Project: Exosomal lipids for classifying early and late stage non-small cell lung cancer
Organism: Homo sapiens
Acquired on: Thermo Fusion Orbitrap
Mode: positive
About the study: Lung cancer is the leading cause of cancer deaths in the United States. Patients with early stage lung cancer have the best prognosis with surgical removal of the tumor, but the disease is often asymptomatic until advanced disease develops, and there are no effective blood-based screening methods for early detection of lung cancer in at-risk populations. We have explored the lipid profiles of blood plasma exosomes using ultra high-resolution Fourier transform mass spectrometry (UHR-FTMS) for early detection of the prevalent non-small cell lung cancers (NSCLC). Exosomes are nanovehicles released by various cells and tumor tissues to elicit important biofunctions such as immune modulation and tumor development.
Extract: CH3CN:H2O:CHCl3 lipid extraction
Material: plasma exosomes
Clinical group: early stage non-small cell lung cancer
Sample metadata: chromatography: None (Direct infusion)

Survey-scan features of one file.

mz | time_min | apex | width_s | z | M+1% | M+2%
626.484 | 7.66 | 7.0e4 | 264 | - | - | -
223.096 | 7.66 | 4.8e4 | 156 | - | - | -
889.805 | 7.66 | 4.3e4 | 118 | - | - | -
606.370 | 7.75 | 6.9e4 | 210 | - | - | -
641.149 | 7.75 | 5.1e4 | 43 | - | - | -
664.603 | 7.75 | 4.5e4 | 38 | - | - | -
309.279 | 8.02 | 4.3e4 | 48 | - | - | -
676.864 | 8.11 | 5.2e4 | 70 | - | - | -
356.372 | 8.11 | 4.2e4 | 86 | - | - | -
670.510 | 8.11 | 4.1e4 | 113 | - | - | -
768.590 | 8.20 | 5.6e4 | 372 | - | - | -
722.681 | 8.20 | 4.9e4 | 43 | - | - | -
849.694 | 8.20 | 4.9e4 | 54 | - | - | -
185.117 | 8.20 | 4.7e4 | 65 | - | - | -
279.232 | 8.20 | 4.7e4 | 59 | - | - | -
732.554 | 8.20 | 4.5e4 | 48 | - | - | -
907.772 | 8.28 | 1.5e5 | 38 | - | - | -
909.788 | 8.28 | 7.2e4 | 59 | 1 | 65 | -
540.330 | 8.28 | 6.3e4 | 232 | - | - | -
195.138 | 8.28 | 5.5e4 | 97 | - | - | -
902.830 | 8.28 | 5.4e4 | 404 | - | - | -
610.489 | 8.28 | 5.4e4 | 135 | - | - | -
590.726 | 8.28 | 5.3e4 | 135 | - | - | -
522.355 | 8.28 | 4.6e4 | 92 | - | - | -
433.331 | 8.28 | 4.4e4 | 86 | - | - | -
566.463 | 8.28 | 4.3e4 | 43 | - | - | -
696.438 | 8.28 | 3.8e4 | 27 | - | - | -
1216.851 | 8.37 | 7.7e4 | 81 | - | - | -
305.288 | 8.37 | 5.8e4 | 102 | - | - | -
612.432 | 8.37 | 5.6e4 | 145 | - | - | -
194.147 | 8.37 | 4.9e4 | 167 | - | - | -
432.238 | 8.37 | 4.1e4 | 32 | - | - | -
597.449 | 8.37 | 4.1e4 | 38 | - | - | -
237.185 | 8.37 | 3.7e4 | 59 | - | - | -
282.191 | 8.46 | 4.4e4 | 43 | - | - | -
512.504 | 8.46 | 4.2e4 | 70 | - | - | -
422.882 | 8.55 | 4.9e4 | 38 | - | - | -
898.786 | 8.64 | 5.7e5 | 32 | - | - | -
816.708 | 8.64 | 4.4e4 | 81 | - | - | -
584.357 | 8.73 | 5.4e4 | 178 | - | - | -
744.554 | 8.73 | 5.0e4 | 108 | - | - | -
619.743 | 8.91 | 7.4e4 | 167 | - | - | -
907.772 | 9.00 | 1.6e5 | 38 | - | - | -
580.494 | 9.00 | 5.3e4 | 81 | - | - | -
590.392 | 9.00 | 5.1e4 | 135 | - | - | -
611.184 | 9.00 | 4.7e4 | 43 | - | - | -
200.201 | 9.00 | 4.4e4 | 38 | - | - | -
826.777 | 9.00 | 4.4e4 | 59 | - | - | -
696.577 | 9.00 | 4.3e4 | 27 | - | - | -
799.679 | 9.00 | 4.0e4 | 38 | - | - | -
698.255 | 9.00 | 3.6e4 | 38 | - | - | -
787.669 | 9.09 | 5.1e4 | 259 | - | - | -
848.770 | 9.18 | 7.0e5 | 59 | - | - | -
300.202 | 9.18 | 6.1e5 | 135 | - | - | -
822.754 | 9.18 | 3.4e5 | 38 | - | - | -
909.788 | 9.18 | 6.8e4 | 59 | - | - | -
403.233 | 9.18 | 5.6e4 | 59 | - | - | -
441.298 | 9.18 | 5.3e4 | 92 | - | - | -
279.232 | 9.18 | 4.8e4 | 48 | - | - | -
362.330 | 9.18 | 4.5e4 | 140 | - | - | -
928.833 | 9.18 | 4.3e4 | 43 | - | - | -
465.143 | 9.18 | 4.1e4 | 75 | - | - | -
898.786 | 9.27 | 6.4e5 | 70 | - | - | -
907.772 | 9.27 | 1.7e5 | 27 | - | - | -
1058.919 | 9.27 | 7.5e4 | 129 | - | - | -
597.449 | 9.27 | 5.2e4 | 59 | - | - | -
228.232 | 9.27 | 4.7e4 | 108 | - | - | -
592.494 | 9.27 | 4.1e4 | 81 | - | - | -
594.509 | 9.27 | 4.0e4 | 48 | - | - | -
474.402 | 9.45 | 4.5e4 | 113 | - | - | -
635.880 | 9.45 | 3.7e4 | 32 | - | - | -
822.754 | 9.54 | 3.3e5 | 38 | - | - | -
531.468 | 9.54 | 5.2e4 | 70 | - | - | -
328.205 | 9.54 | 5.1e4 | 38 | - | - | -
790.692 | 9.54 | 5.0e4 | 205 | - | - | -
842.723 | 9.54 | 4.8e4 | 70 | - | - | -
594.601 | 9.54 | 3.9e4 | 54 | - | - | -
909.787 | 9.81 | 5.8e4 | 27 | - | - | -
907.772 | 9.90 | 1.5e5 | 38 | - | - | -
301.329 | 10.08 | 3.6e4 | 43 | - | - | -
